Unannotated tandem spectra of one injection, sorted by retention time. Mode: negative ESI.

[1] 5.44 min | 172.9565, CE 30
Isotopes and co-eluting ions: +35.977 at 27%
mass = 154.946 172.956
rel. int. = 1000 189

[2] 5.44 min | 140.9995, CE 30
mass = 72.941 75.996 78.305 99.922
rel. int. = 966 874 1000 988

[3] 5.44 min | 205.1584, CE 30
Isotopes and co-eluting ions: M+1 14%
mass = 205.136 205.158
rel. int. = 27 1000

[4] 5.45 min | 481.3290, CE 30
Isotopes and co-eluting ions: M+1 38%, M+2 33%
mass = 83.049 145.850 203.105 391.233
rel. int. = 1000 174 261 291

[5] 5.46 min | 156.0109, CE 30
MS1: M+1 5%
mass = 79.979 92.049 156.011
rel. int. = 37 471 1000

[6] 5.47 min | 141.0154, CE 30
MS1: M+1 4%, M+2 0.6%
mass = 70.953 72.025 73.034 76.944 79.016 80.113 96.909 98.954 103.018 105.145 121.025 126.888 138.861
rel. int. = 797 795 912 859 920 924 833 969 941 844 831 1000 865

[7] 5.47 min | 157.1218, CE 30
mass = 75.007 93.052 96.975 98.937 113.095 113.925 157.122
rel. int. = 54 47 40 162 28 652 1000

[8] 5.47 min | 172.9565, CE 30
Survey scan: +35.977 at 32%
mass = 154.946 172.956
rel. int. = 1000 191

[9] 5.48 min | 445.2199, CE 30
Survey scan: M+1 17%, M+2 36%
mass = 81.993 163.019 313.257 331.265
rel. int. = 129 151 350 1000

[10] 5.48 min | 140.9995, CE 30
mass = 98.078 107.562 108.150 135.106
rel. int. = 1000 905 958 894

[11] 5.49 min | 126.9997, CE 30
mass = 75.338 79.785 112.785 117.072
rel. int. = 957 854 819 1000

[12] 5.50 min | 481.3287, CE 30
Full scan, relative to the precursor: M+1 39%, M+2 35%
mass = 72.158 74.008 113.805 138.652 170.400 175.586 269.225 463.834
rel. int. = 706 814 1000 746 933 862 817 832

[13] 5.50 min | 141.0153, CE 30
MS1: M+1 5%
mass = 130.821
rel. int. = 1000

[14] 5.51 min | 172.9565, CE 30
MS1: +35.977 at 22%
mass = 154.946 172.956
rel. int. = 1000 195

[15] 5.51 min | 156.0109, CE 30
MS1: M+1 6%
mass = 79.980 92.049 156.011
rel. int. = 40 525 1000

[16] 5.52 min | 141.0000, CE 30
mass = 70.578
rel. int. = 1000

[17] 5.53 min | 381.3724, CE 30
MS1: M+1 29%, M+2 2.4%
mass = 95.340 381.372
rel. int. = 13 1000

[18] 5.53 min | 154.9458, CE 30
mass = 72.991 154.946
rel. int. = 25 1000

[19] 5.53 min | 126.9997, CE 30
mass = 79.074 112.040 113.005
rel. int. = 886 1000 1000

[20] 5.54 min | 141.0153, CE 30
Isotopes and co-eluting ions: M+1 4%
mass = 81.241 88.571 91.525 104.202 117.532 127.458
rel. int. = 952 899 1000 961 917 879

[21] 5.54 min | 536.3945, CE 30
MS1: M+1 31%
mass = 111.997 112.116 200.620 265.264
rel. int. = 400 418 1000 476

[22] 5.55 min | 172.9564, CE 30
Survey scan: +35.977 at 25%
mass = 154.946 172.956
rel. int. = 1000 205

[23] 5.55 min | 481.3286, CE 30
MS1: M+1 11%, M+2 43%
mass = 201.259 207.264 227.892 229.216 272.768 309.231
rel. int. = 1000 941 948 935 869 959

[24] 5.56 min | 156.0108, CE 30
mass = 78.972 79.980 92.049 156.011
rel. int. = 29 35 457 1000

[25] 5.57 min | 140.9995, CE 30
mass = 80.055 94.453 94.799 104.021 108.340
rel. int. = 812 1000 890 687 841

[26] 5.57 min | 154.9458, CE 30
mass = 72.991 80.953 130.088 154.946
rel. int. = 19 9 9 1000

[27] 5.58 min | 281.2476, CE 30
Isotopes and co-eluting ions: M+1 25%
mass = 246.735 281.248
rel. int. = 6 1000

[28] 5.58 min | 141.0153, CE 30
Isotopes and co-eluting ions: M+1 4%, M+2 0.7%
mass = 90.114 102.869 122.034
rel. int. = 1000 796 917

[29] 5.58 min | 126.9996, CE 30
mass = 72.255
rel. int. = 1000

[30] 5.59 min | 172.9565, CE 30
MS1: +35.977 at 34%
mass = 154.946 172.956
rel. int. = 1000 204

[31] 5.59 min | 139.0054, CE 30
mass = 96.958 139.005
rel. int. = 1000 282

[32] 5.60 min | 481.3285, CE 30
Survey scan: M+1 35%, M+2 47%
mass = 70.844 118.276 120.350 203.112 221.566 222.209 390.556
rel. int. = 887 1000 803 868 895 889 868

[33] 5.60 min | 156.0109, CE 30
mass = 79.980 92.049 156.011
rel. int. = 31 461 1000

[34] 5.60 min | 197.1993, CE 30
mass = 130.038 154.946 172.957 176.929
rel. int. = 456 1000 461 587

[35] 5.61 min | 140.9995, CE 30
mass = 74.081 77.912 94.065 96.876 101.015 115.025 115.983 118.869 126.164
rel. int. = 765 1000 834 807 676 769 812 762 732

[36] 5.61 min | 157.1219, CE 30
mass = 75.007 89.023 93.052 96.975 98.938 113.096 113.925 157.122
rel. int. = 108 31 102 28 162 28 663 1000

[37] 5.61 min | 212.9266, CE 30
mass = 92.049 93.052 136.042 137.045 141.000 142.004 147.099 148.111 149.115 156.011 157.015
rel. int. = 172 189 132 92 145 213 478 99 1000 102 144

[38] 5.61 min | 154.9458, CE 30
mass = 72.992 89.985 113.870 154.946
rel. int. = 20 10 10 1000

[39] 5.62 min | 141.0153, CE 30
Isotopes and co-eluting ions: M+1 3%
mass = 70.462 81.063 115.282
rel. int. = 840 1000 878

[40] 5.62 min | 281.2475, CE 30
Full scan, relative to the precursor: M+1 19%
mass = 199.379 281.248
rel. int. = 15 1000

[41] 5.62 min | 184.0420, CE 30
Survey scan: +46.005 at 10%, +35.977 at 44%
mass = 76.968 166.031 184.042
rel. int. = 44 111 1000

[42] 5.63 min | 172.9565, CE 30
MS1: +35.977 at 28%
mass = 154.946 172.956
rel. int. = 1000 190

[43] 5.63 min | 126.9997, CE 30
mass = 80.781 92.991
rel. int. = 901 1000

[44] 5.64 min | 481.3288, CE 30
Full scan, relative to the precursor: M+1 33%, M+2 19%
mass = 88.634 109.115 116.015 128.584 155.353 196.648 196.671 273.374 304.201 323.489
rel. int. = 200 194 213 204 218 766 1000 196 383 254

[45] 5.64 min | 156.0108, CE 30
mass = 78.972 79.979 92.049 156.011
rel. int. = 20 39 475 1000

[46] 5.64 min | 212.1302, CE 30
mass = 92.049 136.042 141.000 146.096 148.111 156.011
rel. int. = 319 260 349 499 1000 251

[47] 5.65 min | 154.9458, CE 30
mass = 72.991 154.946
rel. int. = 39 1000

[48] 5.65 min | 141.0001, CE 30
mass = 85.189 86.944
rel. int. = 888 1000

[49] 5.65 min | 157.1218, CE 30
mass = 75.007 92.049 92.067 93.052 96.975 98.938 113.096 113.925 157.122
rel. int. = 54 27 25 96 34 149 32 604 1000

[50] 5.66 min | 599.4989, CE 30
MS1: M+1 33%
mass = 79.913 89.033 236.260 310.851 383.026 386.406
rel. int. = 831 1000 815 823 816 826

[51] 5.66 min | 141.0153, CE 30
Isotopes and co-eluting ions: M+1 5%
mass = 78.082 83.969 84.115 85.035 92.950 93.024 98.940 102.933 112.899 134.033 134.856
rel. int. = 1000 694 917 706 917 737 706 941 829 769 802

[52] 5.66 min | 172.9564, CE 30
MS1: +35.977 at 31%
mass = 154.946 172.956
rel. int. = 1000 203

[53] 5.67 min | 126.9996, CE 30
mass = 108.218
rel. int. = 1000

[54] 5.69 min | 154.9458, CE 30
mass = 70.659 72.991 74.882 137.275 154.946
rel. int. = 11 25 12 11 1000

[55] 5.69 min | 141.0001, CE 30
mass = 71.034 96.193 136.604
rel. int. = 877 1000 942

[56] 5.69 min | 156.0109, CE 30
mass = 79.979 92.049 156.011
rel. int. = 37 490 1000

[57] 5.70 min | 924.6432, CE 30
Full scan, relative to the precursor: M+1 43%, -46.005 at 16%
mass = 96.959 163.899 189.107 203.100 423.750 531.738 753.751 924.640
rel. int. = 78 29 32 48 35 37 37 1000

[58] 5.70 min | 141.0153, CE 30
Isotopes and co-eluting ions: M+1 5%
mass = 73.573 85.562 115.244 137.911
rel. int. = 854 863 839 1000

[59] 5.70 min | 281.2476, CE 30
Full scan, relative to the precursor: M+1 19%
mass = 254.748 281.248
rel. int. = 7 1000

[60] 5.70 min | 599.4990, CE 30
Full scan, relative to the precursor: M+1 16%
mass = 82.452 201.506 280.932
rel. int. = 481 1000 577

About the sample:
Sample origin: Homo sapiens
Mass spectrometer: Thermo Q Exactive Plus Orbitrap
Material: jejunum lumen supernatant
Method: CSH, negative mode
Time: time point 9
This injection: factor: Time point 9
Data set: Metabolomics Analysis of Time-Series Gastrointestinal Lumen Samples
